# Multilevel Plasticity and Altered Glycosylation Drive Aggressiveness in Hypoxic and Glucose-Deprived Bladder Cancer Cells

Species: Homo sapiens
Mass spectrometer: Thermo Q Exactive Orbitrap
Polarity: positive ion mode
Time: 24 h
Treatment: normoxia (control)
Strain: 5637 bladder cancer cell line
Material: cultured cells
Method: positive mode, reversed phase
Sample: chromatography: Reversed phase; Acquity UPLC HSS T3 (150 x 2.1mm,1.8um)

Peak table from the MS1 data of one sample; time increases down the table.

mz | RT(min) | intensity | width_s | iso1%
75.081 | 1.24 | 1.8e5 | 35 | -
117.946 | 1.24 | 1.7e5 | 12 | -
297.082 | 1.24 | 1.7e5 | 30 | -
105.935 | 1.24 | 1.6e5 | 12 | -
178.032 | 1.24 | 1.6e5 | 316 | -
176.972 | 1.24 | 1.5e5 | 31 | -
145.966 | 1.24 | 1.3e5 | 65 | -
156.966 | 1.24 | 1.3e5 | 43 | -
294.863 | 1.24 | 1.3e5 | 21 | -
108.959 | 1.24 | 1.2e5 | 26 | -
83.086 | 1.24 | 1.2e5 | 70 | -
167.143 | 1.24 | 8.8e4 | 66 | -
215.164 | 1.24 | 7.9e4 | 52 | -
238.928 | 1.24 | 7.7e4 | 7 | -
155.143 | 1.24 | 6.5e4 | 27 | -
169.990 | 1.24 | 5.8e4 | 8 | -
143.107 | 1.27 | 3.2e5 | 179 | -
118.943 | 1.27 | 3.1e5 | 8 | -
157.122 | 1.27 | 2.8e5 | 115 | -
135.945 | 1.27 | 2.8e5 | 9 | -
153.127 | 1.27 | 2.5e5 | 393 | -
111.117 | 1.27 | 2.4e5 | 169 | -
136.064 | 1.27 | 2.2e5 | 41 | -
136.016 | 1.27 | 2.1e5 | 32 | -
371.101 | 1.27 | 2.1e5 | 35 | -
149.961 | 1.27 | 2.0e5 | 12 | -
173.985 | 1.27 | 1.8e5 | 31 | -
116.986 | 1.27 | 1.6e5 | 44 | -
99.045 | 1.27 | 1.5e5 | 62 | -
78.998 | 1.27 | 1.2e5 | 14 | -
177.164 | 1.27 | 1.2e5 | 348 | -
271.263 | 1.27 | 1.2e5 | 35 | -
207.174 | 1.27 | 9.2e4 | 67 | -
124.019 | 1.27 | 8.7e4 | 48 | -
149.060 | 1.27 | 6.9e4 | 10 | -
149.045 | 1.27 | 6.2e4 | 13 | -
127.076 | 1.29 | 2.8e5 | 181 | -
125.060 | 1.29 | 2.5e5 | 272 | -
202.987 | 1.29 | 2.1e5 | 6 | -
146.997 | 1.29 | 1.7e5 | 9 | -
97.029 | 1.29 | 1.2e5 | 27 | -
106.010 | 1.29 | 1.1e5 | 5 | -
141.127 | 1.29 | 1.1e5 | 119 | -
91.055 | 1.29 | 1.0e5 | 64 | -
197.154 | 1.29 | 8.8e4 | 62 | -
195.138 | 1.29 | 6.8e4 | 16 | -
149.977 | 1.29 | 6.6e4 | 12 | -
119.049 | 1.31 | 3.0e5 | 6 | -
322.077 | 1.31 | 2.9e5 | 5 | -
147.044 | 1.31 | 2.9e5 | 18 | -
129.110 | 1.31 | 1.5e5 | 257 | -
188.023 | 1.31 | 1.4e5 | 5 | -
185.154 | 1.31 | 1.4e5 | 82 | -
229.975 | 1.31 | 9.7e4 | 14 | -
437.179 | 1.31 | 8.2e4 | 6 | -
117.055 | 1.31 | 6.4e4 | 9 | -
129.091 | 1.33 | 2.5e5 | 184 | -
235.169 | 1.33 | 1.0e5 | 68 | -
154.977 | 1.33 | 9.9e4 | 53 | -
462.146 | 1.33 | 9.2e4 | 141 | -
131.970 | 1.35 | 1.4e5 | 60 | -
107.071 | 1.35 | 7.8e4 | 77 | -
149.117 | 1.35 | 6.5e4 | 13 | -
136.084 | 1.39 | 6.4e4 | 31 | -
99.014 | 1.41 | 2.6e5 | 15 | -
208.944 | 1.41 | 1.8e5 | 44 | -
90.009 | 1.41 | 1.1e5 | 9 | -
140.115 | 1.41 | 8.6e4 | 61 | -
250.013 | 1.41 | 8.0e4 | 18 | -
113.970 | 1.41 | 7.9e4 | 8 | -
100.084 | 1.41 | 6.9e4 | 15 | -
164.115 | 1.41 | 6.5e4 | 22 | -
226.954 | 1.41 | 6.4e4 | 17 | -
136.017 | 1.44 | 2.0e5 | 22 | -
135.980 | 1.44 | 2.0e5 | 17 | -
115.112 | 1.44 | 1.1e5 | 53 | -
141.914 | 1.44 | 7.2e4 | 31 | -
200.972 | 1.44 | 5.6e4 | 9 | -
232.027 | 1.46 | 1.7e5 | 8 | -
216.054 | 1.46 | 1.2e5 | 8 | -
138.028 | 1.46 | 6.9e4 | 33 | -
369.013 | 1.48 | 3.4e5 | 5 | -
213.980 | 1.48 | 2.8e5 | 8 | -
205.064 | 1.48 | 2.6e5 | 6 | -
353.040 | 1.48 | 2.2e5 | 5 | -
198.007 | 1.48 | 1.4e5 | 5 | -
98.976 | 1.48 | 1.2e5 | 52 | -
129.055 | 1.48 | 9.6e4 | 67 | -
98.516 | 1.48 | 7.4e4 | 13 | -
161.012 | 1.48 | 6.5e4 | 24 | -
124.076 | 1.48 | 6.5e4 | 33 | -
199.169 | 1.50 | 2.1e5 | 365 | -
113.961 | 1.50 | 1.1e5 | 35 | -
93.070 | 1.50 | 1.0e5 | 127 | -
179.013 | 1.50 | 8.4e4 | 6 | -
121.029 | 1.52 | 2.4e5 | 93 | -
179.118 | 1.52 | 2.0e5 | 9 | -
148.018 | 1.52 | 1.8e5 | 135 | -
195.102 | 1.52 | 1.0e5 | 71 | -
219.898 | 1.52 | 9.3e4 | 69 | -
